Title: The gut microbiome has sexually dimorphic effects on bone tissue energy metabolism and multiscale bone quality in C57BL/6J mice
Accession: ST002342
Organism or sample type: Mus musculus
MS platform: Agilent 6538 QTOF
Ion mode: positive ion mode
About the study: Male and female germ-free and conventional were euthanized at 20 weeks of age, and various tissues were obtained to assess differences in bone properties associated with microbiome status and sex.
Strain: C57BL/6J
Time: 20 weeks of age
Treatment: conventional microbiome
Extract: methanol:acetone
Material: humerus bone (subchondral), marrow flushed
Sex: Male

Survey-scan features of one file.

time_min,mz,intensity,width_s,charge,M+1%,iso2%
20.32,130.155,1.1e3,12,-,-,-
20.32,133.008,9.4e2,12,-,-,-
20.35,126.957,1.7e3,15,-,-,-
20.37,123.054,6.7e3,281,-,-,-
20.37,270.912,1.0e3,12,-,-,-
20.39,110.067,2.2e3,42,-,-,-
20.39,172.856,1.6e3,11,-,-,-
20.39,112.987,1.4e3,45,-,-,-
20.39,114.088,1.0e3,8,-,-,-
20.39,116.958,9.9e2,7,-,-,-
20.42,147.087,2.3e3,46,-,-,-
20.42,138.961,1.8e3,38,-,-,-
20.42,110.056,1.7e3,82,-,-,-
20.42,1521.953,1.7e3,336,-,-,-
20.44,156.957,1.7e3,97,-,-,-
20.44,178.024,9.8e2,11,-,-,-
20.46,152.901,1.4e3,18,-,-,-
20.46,305.154,1.2e3,11,-,-,-
20.46,123.027,1.1e3,42,-,-,-
20.48,137.962,2.6e3,76,-,-,-
20.48,121.968,1.2e3,12,-,-,-
20.51,161.977,1.8e3,27,-,-,-
20.51,132.099,1.3e3,5,-,-,-
20.51,277.205,1.1e3,20,-,-,-
20.53,120.949,1.5e3,14,-,-,-
20.53,113.939,9.9e2,15,-,-,-
20.55,285.276,1.7e3,11,-,-,-
20.55,100.074,1.3e3,65,-,-,-
20.55,239.234,1.3e3,19,-,-,-
20.57,108.957,4.0e3,234,-,-,-
20.57,158.976,3.4e3,22,-,-,-
20.57,118.907,2.3e3,12,-,-,-
20.57,226.901,1.5e3,18,-,-,-
20.60,195.909,3.8e3,121,-,-,-
20.60,114.985,1.2e3,38,-,-,-
20.60,305.239,1.2e3,25,-,-,-
20.60,248.893,1.0e3,10,-,-,-
20.60,193.972,1.0e3,8,-,-,-
20.62,125.091,1.9e3,10,-,-,-
20.62,111.943,1.9e3,22,-,-,-
20.62,294.896,1.8e3,42,-,-,-
20.62,150.912,1.7e3,54,-,-,-
20.62,220.927,1.6e3,15,-,-,-
20.62,126.997,1.3e3,33,-,-,-
20.62,215.083,1.3e3,11,-,-,-
20.62,167.913,1.1e3,8,-,-,-
20.64,214.910,3.4e3,11,-,-,-
20.64,130.982,2.8e3,61,-,-,-
20.64,132.063,1.9e3,25,-,-,-
20.64,110.974,1.8e3,15,-,-,-
20.67,193.991,1.8e3,45,-,-,-
20.69,217.103,3.3e3,11,-,-,-
20.69,149.042,2.2e3,71,-,-,-
20.69,226.906,1.4e3,25,-,-,-
20.69,191.952,1.3e3,33,-,-,-
20.69,125.960,1.0e3,11,-,-,-
20.71,120.964,5.4e3,22,-,-,-
20.71,135.001,2.1e3,12,-,-,-
20.71,175.915,2.1e3,53,-,-,-
20.71,190.927,1.1e3,30,-,-,-
20.73,134.891,1.8e3,22,-,-,-
20.73,220.932,1.7e3,99,-,-,-
20.76,142.974,2.7e3,119,-,-,-
20.76,120.078,1.4e3,48,-,-,-
20.76,132.099,1.3e3,11,-,-,-
20.76,151.918,9.7e2,14,-,-,-
20.78,214.915,2.6e3,40,-,-,-
20.80,158.972,2.8e3,30,-,-,-
20.80,240.953,1.9e3,33,-,-,-
20.80,128.956,1.7e3,8,-,-,-
20.80,110.974,1.6e3,10,-,-,-
20.80,250.174,1.3e3,25,-,-,-
20.85,178.024,1.4e3,38,-,-,-
20.85,109.099,1.2e3,11,-,-,-
20.87,161.977,2.2e3,10,-,-,-
20.87,138.097,1.9e3,30,-,-,-
20.87,139.002,1.5e3,12,-,-,-
20.87,270.912,1.3e3,20,-,-,-
20.87,291.187,1.0e3,19,-,-,-
20.87,148.987,7.7e2,11,-,-,-
20.89,217.097,4.8e3,65,-,-,-
20.89,130.998,3.5e3,74,-,-,-
20.89,120.949,1.3e3,14,-,-,-
20.89,267.119,1.3e3,14,-,-,-
20.92,176.926,5.3e3,187,-,-,-
20.92,243.936,1.1e3,7,-,-,-
20.92,342.231,9.8e2,15,-,-,-
20.94,110.056,1.6e3,40,-,-,-
20.94,126.062,1.5e3,46,-,-,-
20.94,297.164,1.4e3,23,-,-,-
20.94,231.905,1.3e3,16,-,-,-
20.94,134.891,1.2e3,16,-,-,-
20.96,145.925,1.4e3,50,-,-,-
20.96,153.000,1.4e3,52,-,-,-
20.96,105.940,1.1e3,14,-,-,-
20.98,130.922,4.0e3,174,-,-,-
20.98,130.982,2.6e3,26,-,-,-
20.98,113.939,2.0e3,16,-,-,-
20.98,106.062,9.6e2,12,-,-,-
21.01,149.901,2.2e3,11,-,-,-
